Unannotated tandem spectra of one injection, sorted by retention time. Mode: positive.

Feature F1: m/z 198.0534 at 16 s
123.0419 84
128.0190 211
145.0513 114
146.0298 265
151.0358 203
155.0279 76
169.0458 162
172.0469 138
174.0222 97
180.0842 65
182.0359 68
186.0473 171
191.0405 84
198.0521 999

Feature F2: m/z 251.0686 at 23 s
114.0067 109
145.0460 101
150.0976 126
176.1110 118
188.0615 126
189.0294 113
192.9617 134
223.0142 130
226.9974 130
229.0881 189
230.0960 109
236.0115 168
248.0472 512
251.0701 999

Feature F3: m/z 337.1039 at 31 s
160.0745 96
166.0841 104
179.0194 96
212.9117 96
218.0131 104
251.0674 104
260.9891 148
281.0743 117
309.0613 109
313.9381 122
317.9184 100
326.0670 113
333.0789 100
337.1084 999

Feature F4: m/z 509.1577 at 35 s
145.0512 71
171.0685 111
177.0598 115
251.0682 603
253.0997 71
265.0851 96
269.0779 194
281.0786 999
281.1284 69
282.0765 163
299.0891 350
340.8686 71
340.9893 88
449.0782 111

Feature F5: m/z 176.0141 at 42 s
84.9615 508
89.0381 305
90.9474 373
141.0367 406
150.0128 830
152.8627 406
156.9660 339
157.9696 542
160.0755 999
165.0408 423
168.0240 373
170.0408 847
172.9705 661

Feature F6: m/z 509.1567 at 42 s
177.0575 121
227.0916 119
230.1002 62
243.1297 57
251.0672 476
253.0780 59
260.1040 69
265.0892 128
269.0753 116
281.0789 999
282.0897 76
299.0933 265
435.9876 67
442.8581 64

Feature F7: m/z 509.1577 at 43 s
251.0678 452
252.0724 55
253.0728 40
260.1023 49
269.0784 119
281.0785 999
282.0860 118
299.0890 197
300.0882 101
388.8921 59

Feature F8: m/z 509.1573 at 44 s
177.0467 79
251.0689 486
252.0755 86
262.1299 66
269.0742 76
281.0800 999
299.0892 342
339.8062 50
394.8265 66
398.8471 62
430.1302 57
436.7985 57
437.1733 50
486.5683 49

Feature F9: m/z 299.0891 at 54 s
101.0591 382
119.0716 472
139.0392 350
166.0728 999
175.0403 292
182.0792 161
220.0563 158
231.1012 531
232.1036 239
265.0861 171
268.0788 168
274.0590 251
276.9390 596
283.0965 292

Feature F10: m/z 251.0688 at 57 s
127.1451 140
134.9443 119
136.0575 92
194.9146 109
204.0514 61
209.9608 116
211.0598 130
212.9624 58
214.1116 78
234.9259 85
234.9505 170
238.9819 106
247.9217 78
251.0703 999

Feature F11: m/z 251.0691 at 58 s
97.1000 63
195.0678 57
196.0663 60
203.8947 141
216.9311 66
220.9459 72
227.0336 86
229.0813 69
234.9512 238
241.8853 37
247.1501 63
251.0716 999

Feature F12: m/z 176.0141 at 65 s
113.9625 382
129.0195 823
138.9622 382
139.0432 852
139.0760 705
141.0077 999
141.0299 470
147.0472 823
151.0461 852
156.9602 617
170.9496 500
171.0329 735

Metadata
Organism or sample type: Citrus sinensis
Acquired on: maXis 4G
Preparation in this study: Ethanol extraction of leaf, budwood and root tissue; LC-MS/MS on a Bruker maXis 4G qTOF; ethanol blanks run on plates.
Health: Non-Survivor
Material: Budwood
Setting: orchard grove
Genotype: rootstock Sour Orange
Extract: ethanol
Strain: Parson Brown scion
Disease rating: 3
Dataset: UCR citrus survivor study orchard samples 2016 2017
